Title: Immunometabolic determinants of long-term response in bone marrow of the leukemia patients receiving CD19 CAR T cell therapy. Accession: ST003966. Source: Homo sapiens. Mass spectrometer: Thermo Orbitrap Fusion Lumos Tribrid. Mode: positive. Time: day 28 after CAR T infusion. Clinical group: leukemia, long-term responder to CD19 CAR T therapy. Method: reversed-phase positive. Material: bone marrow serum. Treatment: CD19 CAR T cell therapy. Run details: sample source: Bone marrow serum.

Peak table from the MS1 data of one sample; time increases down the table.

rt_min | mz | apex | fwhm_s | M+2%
2.20 | 130.0080 | 1.2e6 | 10 | -
2.20 | 126.0913 | 8.5e5 | 8 | -
2.27 | 184.9925 | 1.4e6 | 5 | -
2.27 | 269.0881 | 8.3e5 | 5 | -
2.28 | 129.0658 | 1.1e6 | 2 | -
2.29 | 130.0079 | 1.2e6 | 5 | -
2.29 | 126.0913 | 9.1e5 | 4 | -
2.30 | 126.1364 | 1.7e6 | 50 | -
2.30 | 125.9862 | 1.5e6 | 8 | -
2.32 | 129.0658 | 2.6e6 | 3 | -
2.36 | 140.9820 | 2.2e6 | 11 | -
2.36 | 128.9507 | 1.3e6 | 8 | -
2.36 | 130.9664 | 8.4e5 | 4 | -
2.39 | 167.9770 | 3.6e6 | 82 | -
2.39 | 125.9862 | 1.7e6 | 5 | -
2.39 | 126.0913 | 8.8e5 | 5 | -
2.40 | 130.0079 | 1.3e6 | 8 | -
2.44 | 132.1019 | 1.9e6 | 3 | -
2.48 | 125.9862 | 1.6e6 | 9 | -
2.49 | 128.9507 | 1.3e6 | 9 | -
2.50 | 132.1019 | 1.7e6 | 5 | -
2.51 | 130.0079 | 1.3e6 | 5 | -
2.59 | 132.1019 | 1.4e6 | 7 | -
2.60 | 125.9862 | 1.4e6 | 3 | -
2.60 | 130.0079 | 1.1e6 | 4 | -
2.61 | 184.9925 | 2.9e6 | 6 | 8
2.63 | 130.9664 | 8.5e5 | 8 | -
2.64 | 125.9862 | 1.5e6 | 2 | -
2.64 | 128.9507 | 1.3e6 | 8 | -
2.64 | 126.0913 | 8.9e5 | 7 | -
2.65 | 113.9637 | 2.1e6 | 20 | -
2.67 | 160.0968 | 1.2e6 | 5 | -
2.67 | 130.9664 | 9.4e5 | 5 | -
2.68 | 116.9663 | 4.6e6 | 3 | -
2.72 | 125.9862 | 1.7e6 | 6 | -
2.72 | 128.9507 | 1.3e6 | 2 | -
2.76 | 113.9637 | 2.0e6 | 6 | -
2.76 | 128.9507 | 1.3e6 | 2 | -
2.77 | 126.0913 | 8.6e5 | 8 | -
2.80 | 130.9664 | 8.1e5 | 5 | -
2.80 | 125.9862 | 1.6e6 | 4 | -
2.81 | 140.9820 | 2.4e6 | 27 | -
2.81 | 357.0673 | 8.9e5 | 9 | -
2.81 | 126.0913 | 8.6e5 | 6 | -
2.82 | 141.9586 | 3.7e6 | 38 | -
2.82 | 130.0079 | 1.4e6 | 13 | -
2.82 | 128.9507 | 1.2e6 | 4 | -
2.88 | 116.9662 | 5.1e6 | 3 | -
2.88 | 128.9507 | 1.2e6 | 3 | -
2.89 | 138.9861 | 2.9e6 | 56 | -
2.89 | 113.9637 | 1.9e6 | 4 | -
2.90 | 125.9862 | 1.5e6 | 3 | -
2.92 | 113.9636 | 1.9e6 | 3 | -
2.93 | 130.0079 | 1.3e6 | 6 | -
2.97 | 137.9869 | 3.2e6 | 92 | -
2.99 | 126.0913 | 9.2e5 | 8 | -
3.02 | 128.9507 | 1.3e6 | 2 | -
3.06 | 128.9507 | 1.1e6 | 3 | -
3.07 | 167.0563 | 2.6e6 | 6 | -
3.10 | 126.1364 | 1.3e6 | 18 | -
3.12 | 113.9637 | 2.0e6 | 18 | 29
3.12 | 128.9507 | 1.1e6 | 4 | -
3.16 | 130.9664 | 8.1e5 | 4 | -
3.23 | 141.9585 | 3.8e6 | 18 | -
3.23 | 126.0913 | 9.1e5 | 12 | -
3.24 | 138.9861 | 2.8e6 | 56 | -
3.24 | 130.0079 | 1.3e6 | 24 | -
3.24 | 128.9507 | 1.1e6 | 7 | -
3.32 | 128.9507 | 1.2e6 | 30 | -
3.33 | 116.9661 | 6.1e6 | 4 | -
3.33 | 126.0913 | 8.5e5 | 7 | -
3.36 | 116.9662 | 5.5e6 | 2 | -
3.37 | 130.9664 | 8.4e5 | 15 | -
3.45 | 126.0913 | 8.1e5 | 6 | -
3.53 | 113.9637 | 1.9e6 | 23 | -
3.54 | 130.0079 | 1.3e6 | 28 | -
3.54 | 126.0913 | 8.3e5 | 7 | -
3.58 | 114.9711 | 1.0e6 | 118 | -
3.61 | 418.1935 | 2.6e6 | 6 | 3
3.63 | 125.9862 | 1.8e6 | 42 | -
3.63 | 126.1364 | 1.3e6 | 42 | -
3.65 | 209.0921 | 5.9e6 | 6 | 1
3.65 | 136.0757 | 8.1e5 | 2 | -
3.65 | 146.0600 | 8.1e5 | 6 | -
3.66 | 192.0656 | 2.3e6 | 6 | -
3.80 | 128.9507 | 1.1e6 | 3 | -
3.81 | 141.9586 | 3.7e6 | 29 | -
3.81 | 167.0563 | 1.9e6 | 7 | -
3.83 | 128.9507 | 1.1e6 | 23 | -
3.86 | 367.1501 | 8.1e5 | 7 | -
3.94 | 125.9862 | 1.9e6 | 21 | -
3.98 | 138.9860 | 2.4e6 | 8 | -
3.99 | 140.9820 | 2.1e6 | 8 | -
3.99 | 113.9637 | 1.7e6 | 12 | -
3.99 | 135.9454 | 9.4e5 | 26 | -
3.99 | 126.0913 | 8.5e5 | 5 | -
4.03 | 126.0913 | 8.1e5 | 3 | -
4.04 | 122.0874 | 9.9e5 | 3 | -
4.06 | 138.9860 | 2.3e6 | 9 | -
4.06 | 126.9505 | 8.6e5 | 14 | -
4.08 | 140.9820 | 1.9e6 | 4 | -
4.10 | 126.0913 | 8.7e5 | 11 | -
4.14 | 131.0489 | 1.6e6 | 5 | -
4.15 | 126.1364 | 1.2e6 | 10 | -
4.15 | 103.0542 | 1.2e6 | 3 | -
4.15 | 126.9505 | 1.0e6 | 9 | -
4.16 | 141.9586 | 3.9e6 | 28 | -
4.16 | 223.0638 | 1.9e6 | 78 | -
4.16 | 113.9636 | 1.8e6 | 9 | -
4.16 | 130.0079 | 1.4e6 | 3 | -
4.16 | 297.0827 | 1.1e6 | 117 | -
4.16 | 114.9710 | 1.1e6 | 21 | -
4.16 | 153.1274 | 9.6e5 | 161 | -
4.16 | 118.0651 | 9.1e5 | 6 | -
4.17 | 131.0491 | 3.0e6 | 6 | -
4.17 | 150.0631 | 2.3e6 | 6 | -
4.17 | 189.0716 | 1.9e6 | 6 | -
4.17 | 107.0491 | 1.0e6 | 6 | -
4.18 | 132.0525 | 3.6e6 | 6 | -
4.18 | 104.0575 | 1.5e6 | 6 | -
4.18 | 103.0542 | 1.3e6 | 4 | -
4.18 | 108.0524 | 1.2e6 | 7 | -
4.19 | 149.0597 | 2.1e6 | 7 | -
4.19 | 188.0683 | 1.6e6 | 6 | -
4.21 | 138.9860 | 2.3e6 | 3 | -
4.21 | 135.9453 | 1.1e6 | 13 | -
4.21 | 121.0788 | 1.0e6 | 6 | -
4.21 | 120.0775 | 9.1e5 | 6 | -
4.21 | 168.0862 | 8.9e5 | 6 | -
4.22 | 130.0079 | 1.1e6 | 2 | -
4.24 | 138.9860 | 2.3e6 | 9 | -
4.24 | 140.9820 | 2.0e6 | 9 | -
4.24 | 126.1364 | 1.2e6 | 7 | -
4.27 | 122.0874 | 1.6e6 | 3 | -
4.28 | 126.9505 | 9.9e5 | 7 | -
4.29 | 113.9637 | 1.5e6 | 28 | -
4.31 | 126.0913 | 8.2e5 | 6 | -
4.34 | 114.9710 | 1.1e6 | 7 | -
4.36 | 130.0079 | 1.0e6 | 9 | -
4.38 | 140.9820 | 2.0e6 | 20 | -
4.38 | 135.9453 | 1.2e6 | 11 | -
4.38 | 126.9505 | 9.9e5 | 3 | -
4.41 | 126.0913 | 8.3e5 | 3 | -
4.44 | 114.9710 | 1.1e6 | 7 | -
4.44 | 135.9453 | 1.2e6 | 21 | -
4.47 | 125.9862 | 1.9e6 | 29 | -
4.47 | 126.1364 | 1.2e6 | 18 | -
4.48 | 126.9505 | 1.1e6 | 3 | -
4.48 | 247.1289 | 9.4e5 | 8 | -
4.50 | 114.9710 | 1.0e6 | 4 | -
4.50 | 115.9700 | 8.3e5 | 10 | -
4.51 | 138.9860 | 2.3e6 | 6 | -
4.51 | 125.9862 | 1.7e6 | 3 | -
4.51 | 130.0079 | 1.1e6 | 9 | -
4.53 | 163.9403 | 8.3e5 | 70 | -
4.55 | 130.0079 | 1.1e6 | 4 | -
4.58 | 125.9862 | 1.5e6 | 3 | -
4.61 | 144.9611 | 1.9e6 | 89 | -
4.61 | 126.9505 | 1.1e6 | 7 | -
4.61 | 114.9710 | 1.1e6 | 9 | -
4.65 | 125.9862 | 1.8e6 | 9 | -
4.65 | 204.9279 | 1.0e6 | 151 | -
4.65 | 115.9700 | 9.3e5 | 13 | -
4.66 | 130.0079 | 1.1e6 | 6 | -
4.66 | 194.9435 | 1.0e6 | 142 | -
4.70 | 114.9710 | 1.1e6 | 3 | -
4.71 | 126.0913 | 8.0e5 | 8 | -
4.73 | 126.1364 | 1.1e6 | 34 | -
4.75 | 140.9820 | 2.2e6 | 12 | -
4.75 | 130.0079 | 1.1e6 | 5 | -
4.78 | 135.9453 | 8.5e5 | 2 | -
4.81 | 121.0841 | 8.6e5 | 8 | -
4.81 | 135.9453 | 8.3e5 | 2 | -
4.82 | 125.9862 | 1.7e6 | 14 | -
4.85 | 126.0913 | 8.1e5 | 5 | -
4.87 | 141.9585 | 3.3e6 | 38 | -
4.87 | 128.9507 | 1.1e6 | 43 | -
4.88 | 130.0079 | 1.1e6 | 8 | -
4.91 | 140.9820 | 2.4e6 | 9 | -
4.93 | 113.9637 | 1.6e6 | 13 | -
4.93 | 128.9507 | 1.2e6 | 5 | -
4.94 | 126.0913 | 8.2e5 | 6 | -
4.95 | 130.0079 | 1.3e6 | 10 | -
4.97 | 141.9783 | 3.6e6 | 224 | -
4.97 | 138.9861 | 3.1e6 | 61 | -
4.97 | 140.9819 | 2.5e6 | 2 | -
4.99 | 125.9862 | 1.7e6 | 2 | -
5.03 | 123.0804 | 8.7e5 | 12 | -
5.04 | 140.9820 | 2.7e6 | 6 | -
5.06 | 125.9862 | 1.7e6 | 6 | -
5.08 | 113.9636 | 2.0e6 | 5 | -
5.08 | 186.9563 | 1.7e6 | 247 | -
5.08 | 194.1176 | 1.1e6 | 16 | -
5.09 | 137.9869 | 3.4e6 | 79 | -
5.09 | 217.9596 | 1.6e6 | 209 | -
5.10 | 533.2586 | 3.4e6 | 3 | -
5.10 | 665.8201 | 1.7e6 | 2 | -
5.10 | 533.4592 | 1.1e6 | 2 | -
5.10 | 665.5695 | 9.4e5 | 2 | -
5.13 | 167.9770 | 4.7e6 | 161 | -
